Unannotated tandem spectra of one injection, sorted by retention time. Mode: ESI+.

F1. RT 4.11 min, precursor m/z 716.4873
intermediate (5-20%): m/z 105.069,154.122,157.078,167.082,184.071,196.131,227.049,244.072,245.075,276.232,364.242,407.234,421.254,424.258,425.250,438.277,442.272,450.246,456.290,555.239,556.236,644.446,662.454,680.460,698.473
dominant (>20%): m/z 201.069,714.326,716.487

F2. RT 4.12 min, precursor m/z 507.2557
minor (<5%): m/z 190.131,253.136,265.202,304.171,311.251,329.151
intermediate (5-20%): m/z 105.069,147.082,177.114,184.071,335.262,423.234,476.226,505.255
dominant (>20%): m/z 507.255

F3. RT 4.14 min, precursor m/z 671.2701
intermediate (5-20%): m/z 115.086,184.071,189.165,276.239,321.250,381.282,504.210,525.248,526.253,554.248,564.450,567.251,584.257,585.264,586.267,597.242,598.232,612.255,650.470,651.476,652.476,668.481,669.268,669.394,669.488
dominant (>20%): m/z 553.245,671.269

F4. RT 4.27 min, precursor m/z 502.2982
intermediate (5-20%): m/z 105.069,111.048,138.065,149.098,161.094,161.136,163.110,177.112,194.999,203.176,205.195,231.171,235.090,249.184,278.178,367.178,436.239,437.243,453.247,500.293,500.796
dominant (>20%): m/z 137.060,277.182,435.238,500.375

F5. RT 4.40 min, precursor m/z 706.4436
minor (<5%): m/z 137.138,184.072,326.242,333.247,350.210,361.710,386.273,403.234,419.234,420.237,428.288,444.263,445.272,462.275,463.273,464.256,502.342,506.267,507.281,620.416,628.463,644.441,645.462,663.456,664.455
intermediate (5-20%): m/z 619.408,662.451
dominant (>20%): m/z 706.442

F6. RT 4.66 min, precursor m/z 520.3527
minor (<5%): m/z 105.071,119.082,144.101,518.341
intermediate (5-20%): m/z 104.106,125.001,157.098,236.147
dominant (>20%): m/z 184.073,520.359

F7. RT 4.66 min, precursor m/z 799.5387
minor (<5%): m/z 115.084,581.357,597.407,601.339,668.543
intermediate (5-20%): m/z 189.166,468.356,555.386,598.399,599.358,599.465,600.366,669.527,781.532,797.577
dominant (>20%): m/z 799.543

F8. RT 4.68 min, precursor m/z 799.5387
minor (<5%): m/z 184.072,227.157,254.163,427.333,450.349,454.332,469.365,470.385,555.377,581.337,583.353,597.412,598.427,632.516,652.517,666.439,668.524,669.543,740.549,755.549,756.565
intermediate (5-20%): m/z 468.357,600.365,601.357,797.583
dominant (>20%): m/z 599.360,799.540

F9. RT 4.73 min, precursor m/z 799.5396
minor (<5%): m/z 227.152,244.181,254.162,270.159,331.197,363.300,380.313,450.342,454.343,469.359,470.344,555.369,581.353,601.366,602.365,632.507,650.524,651.527,666.457,669.540,670.532,781.523,797.578
intermediate (5-20%): m/z 468.359,600.363,668.534
dominant (>20%): m/z 599.363,799.540

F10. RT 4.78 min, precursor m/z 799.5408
minor (<5%): m/z 105.068,152.051,163.125,227.151,254.165,363.299,380.315,409.318,427.329,428.336,450.343,469.362,470.337,488.336,555.369,601.369,669.537,670.516,740.553,755.544,781.530,797.324,797.571
intermediate (5-20%): m/z 468.358,600.364,668.535
dominant (>20%): m/z 599.362,799.539

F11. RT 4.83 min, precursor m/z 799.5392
minor (<5%): m/z 105.069,189.167,227.150,228.157,254.166,270.161,358.162,450.340,454.348,469.358,581.354,582.346,601.357,669.540,781.529,782.535,797.514,797.569
intermediate (5-20%): m/z 468.354,600.364,668.537
dominant (>20%): m/z 599.362,799.540

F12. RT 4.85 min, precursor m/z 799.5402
minor (<5%): m/z 184.072,361.289,427.323,428.332,455.340,469.364,470.324,540.379,602.358,666.452,781.532
intermediate (5-20%): m/z 450.349,468.355,600.364,668.534,669.542
dominant (>20%): m/z 599.364,799.541

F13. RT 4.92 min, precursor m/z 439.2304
minor (<5%): m/z 116.077,134.096,225.163,355.698,378.315,405.344
intermediate (5-20%): m/z 115.086,356.187,423.359
dominant (>20%): m/z 439.229

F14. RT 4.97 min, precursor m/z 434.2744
intermediate (5-20%): m/z 134.097,184.081,229.140,243.159,357.229,417.249,418.247
dominant (>20%): m/z 115.075,129.090,157.085,432.368

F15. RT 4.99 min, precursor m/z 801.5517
minor (<5%): m/z 450.361,669.515,797.508
intermediate (5-20%): m/z 183.182,468.354,597.410,599.365,600.367,601.375,602.382,650.524,666.447,668.532,670.543,672.561
dominant (>20%): m/z 799.539,801.551

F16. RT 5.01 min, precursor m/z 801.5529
minor (<5%): m/z 184.074,363.296,439.389,470.324,599.248,798.455,799.448
intermediate (5-20%): m/z 470.384,471.376,599.356,600.357,602.378,670.546,671.555,757.585,783.545
dominant (>20%): m/z 601.375,799.535,801.552

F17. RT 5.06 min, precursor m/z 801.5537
minor (<5%): m/z 256.180,272.175,335.163,452.357,456.357,468.359,583.367,600.384,603.394,740.577,757.574,783.542,798.416
intermediate (5-20%): m/z 184.074,365.318,470.372,599.359,602.381,670.546,671.547,799.541
dominant (>20%): m/z 601.376,801.556

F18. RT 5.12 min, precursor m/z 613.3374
minor (<5%): m/z 380.313,611.361
intermediate (5-20%): m/z 497.281,569.278
dominant (>20%): m/z 613.336

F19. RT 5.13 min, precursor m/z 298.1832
minor (<5%): m/z 127.040,257.249
intermediate (5-20%): m/z 180.174,252.176,277.150,286.157
dominant (>20%): m/z 126.038,298.183

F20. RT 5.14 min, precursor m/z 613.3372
minor (<5%): m/z 504.210,519.241,520.252,537.260,571.281
intermediate (5-20%): m/z 184.078,551.260,569.276,570.282,593.821,611.375
dominant (>20%): m/z 613.338

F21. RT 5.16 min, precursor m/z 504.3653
minor (<5%): m/z 169.100,177.110,184.074,203.154,402.302,419.308
intermediate (5-20%): m/z 171.082,195.003,313.271,401.303,418.297
dominant (>20%): m/z 417.297,504.365

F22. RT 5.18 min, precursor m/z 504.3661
minor (<5%): m/z 184.072,196.073,217.130,221.132,313.271,402.305,419.308,430.327,445.289,502.406
intermediate (5-20%): m/z 236.149,401.303,418.302,501.295
dominant (>20%): m/z 417.297,504.366

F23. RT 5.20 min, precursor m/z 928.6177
minor (<5%): m/z 121.063,131.072,133.111,134.088,175.097,209.116,211.132,219.117,221.136,259.207,278.221,454.348,504.365,505.364,911.597,926.524
intermediate (5-20%): m/z 133.087,147.080,149.093,165.090,177.110,184.074,233.190,234.192,277.215,912.597
dominant (>20%): m/z 928.620

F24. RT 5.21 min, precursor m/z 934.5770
minor (<5%): m/z 165.096,233.191,277.211,278.218,417.303,504.367,685.334
intermediate (5-20%): m/z 929.612,930.627,931.628
dominant (>20%): m/z 934.577

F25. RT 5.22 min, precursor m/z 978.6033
intermediate (5-20%): m/z 184.071,277.221,544.325,973.666,974.651,975.566,976.636
dominant (>20%): m/z 496.339,978.603

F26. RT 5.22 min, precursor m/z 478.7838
intermediate (5-20%): m/z 95.089,133.087,135.116,144.076,144.098,165.088,166.092,184.073,188.103,221.137,233.192,236.149,243.156,254.139,255.230,276.159,277.218,298.168,407.203,411.729,412.233,476.305,477.256
dominant (>20%): m/z 155.099,177.114,411.227,475.795,478.783

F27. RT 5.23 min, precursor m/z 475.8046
dominant (>20%): m/z 121.066,133.086,134.088,144.078,147.079,165.093,177.113,188.103,209.115,210.115,232.130,233.189,254.141,255.231,276.152,277.214,304.190,407.202,408.757,411.227,411.729,412.232,458.310,464.810,467.290,467.794,473.357,475.800

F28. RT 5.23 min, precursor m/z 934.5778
minor (<5%): m/z 313.293,453.288
intermediate (5-20%): m/z 929.624,930.626,931.641
dominant (>20%): m/z 934.578

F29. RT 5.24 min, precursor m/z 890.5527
minor (<5%): m/z 133.085,134.091,163.108,184.070,233.186,234.189,277.217,278.218,756.454,869.576,885.599,888.575
intermediate (5-20%): m/z 886.595,887.594
dominant (>20%): m/z 890.553

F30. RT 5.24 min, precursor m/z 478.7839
intermediate (5-20%): m/z 109.100,121.066,133.085,137.131,147.080,165.092,166.094,177.110,184.075,221.137,232.129,233.192,255.236,277.220,326.210,371.260,407.200,411.230,458.326,467.290,467.801,475.795,476.273,476.320,476.804
dominant (>20%): m/z 210.121,411.732,478.784

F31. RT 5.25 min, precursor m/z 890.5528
minor (<5%): m/z 121.063,133.084,184.073,233.189,234.192,277.220,278.215,658.510,885.594,886.725,887.598,888.296,888.466,888.600
intermediate (5-20%): m/z 886.596
dominant (>20%): m/z 890.553

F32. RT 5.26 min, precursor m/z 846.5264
minor (<5%): m/z 133.084,199.091,233.192,843.571
intermediate (5-20%): m/z 842.574
dominant (>20%): m/z 846.527

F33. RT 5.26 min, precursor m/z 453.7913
dominant (>20%): m/z 121.066,133.086,146.093,155.098,165.090,166.089,177.113,188.104,209.118,210.118,232.132,233.189,254.139,277.217,278.223,366.259,386.736,389.217,389.717,390.220,435.280,442.802,443.299,445.279,445.782,446.284,451.228,453.790

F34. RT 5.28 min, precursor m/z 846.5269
minor (<5%): m/z 233.189,277.215,843.576,844.588
intermediate (5-20%): m/z 842.573
dominant (>20%): m/z 846.527

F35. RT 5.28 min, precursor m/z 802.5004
minor (<5%): m/z 199.091,233.192,799.552
intermediate (5-20%): m/z 798.549
dominant (>20%): m/z 802.500

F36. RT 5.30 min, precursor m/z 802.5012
minor (<5%): m/z 799.551,800.547
intermediate (5-20%): m/z 798.548
dominant (>20%): m/z 802.502

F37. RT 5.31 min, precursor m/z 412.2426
minor (<5%): m/z 103.054,105.071,133.084,137.048,175.098,178.147,199.123,210.119,221.142,233.191,271.148,277.096,288.137,345.180,393.278,403.158,410.245
intermediate (5-20%): m/z 121.065,165.088,177.110,209.119,331.174,409.251,409.730,410.731
dominant (>20%): m/z 412.242

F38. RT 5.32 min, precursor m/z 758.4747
minor (<5%): m/z 754.519,755.526,756.435
dominant (>20%): m/z 758.476

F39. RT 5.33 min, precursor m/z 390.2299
intermediate (5-20%): m/z 121.064,122.068,133.084,149.023,150.030,155.097,165.088,170.116,177.116,215.092,233.111,387.225,387.721,388.226
dominant (>20%): m/z 390.230

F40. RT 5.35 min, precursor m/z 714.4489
minor (<5%): m/z 710.494,711.497
dominant (>20%): m/z 714.450

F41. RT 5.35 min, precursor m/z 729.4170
minor (<5%): m/z 154.119,380.312,567.325,685.380,686.403
intermediate (5-20%): m/z 184.073
dominant (>20%): m/z 729.418

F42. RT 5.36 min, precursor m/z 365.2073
minor (<5%): m/z 177.108,199.097,240.115,321.117,343.196,345.211
intermediate (5-20%): m/z 121.063,139.046,160.074,161.067,189.044,207.055,233.072,249.113,251.076,262.123,277.094
dominant (>20%): m/z 365.209

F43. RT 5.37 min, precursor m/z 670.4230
minor (<5%): m/z 287.145,331.170,419.223,666.464,667.474
dominant (>20%): m/z 670.424

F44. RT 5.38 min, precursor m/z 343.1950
minor (<5%): m/z 152.057,160.058,161.062,189.045,299.166,321.185,321.683
intermediate (5-20%): m/z 183.080,205.090,207.055,218.094,233.068,251.083,277.097,321.120,341.351
dominant (>20%): m/z 343.196

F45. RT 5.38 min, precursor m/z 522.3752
minor (<5%): m/z 105.071,144.100,171.118,177.121,185.076,187.075,237.151,437.322
intermediate (5-20%): m/z 125.001,133.101,236.148
dominant (>20%): m/z 184.073,522.377

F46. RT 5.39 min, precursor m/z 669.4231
minor (<5%): m/z 233.191,234.193,649.441,665.466,667.473
intermediate (5-20%): m/z 666.470
dominant (>20%): m/z 669.424

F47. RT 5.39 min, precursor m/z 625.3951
minor (<5%): m/z 171.062,199.094,233.188,243.123,287.147,380.315,513.266,605.417,621.440,622.027,622.442,623.448
dominant (>20%): m/z 625.397

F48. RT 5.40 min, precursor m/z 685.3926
minor (<5%): m/z 303.108,343.196,642.358,682.247,683.367
intermediate (5-20%): m/z 641.358,683.484
dominant (>20%): m/z 685.393

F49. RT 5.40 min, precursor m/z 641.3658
minor (<5%): m/z 184.064,321.186,343.697,555.216,639.210
intermediate (5-20%): m/z 343.196,380.314
dominant (>20%): m/z 641.367

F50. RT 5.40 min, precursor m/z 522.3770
minor (<5%): m/z 123.077,124.999,175.142
intermediate (5-20%): m/z 144.103,184.073,236.147,519.376,520.340
dominant (>20%): m/z 522.379

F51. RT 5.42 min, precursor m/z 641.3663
minor (<5%): m/z 135.120,184.076,239.145,343.201,439.388,533.219,639.207,639.506
intermediate (5-20%): m/z 597.328
dominant (>20%): m/z 641.365

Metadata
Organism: Cyanobacteria
MS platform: maXis
Study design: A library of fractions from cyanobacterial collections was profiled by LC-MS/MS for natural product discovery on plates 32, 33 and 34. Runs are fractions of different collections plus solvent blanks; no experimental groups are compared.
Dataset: Cyanobacteria Plate 32 33 34
Accession: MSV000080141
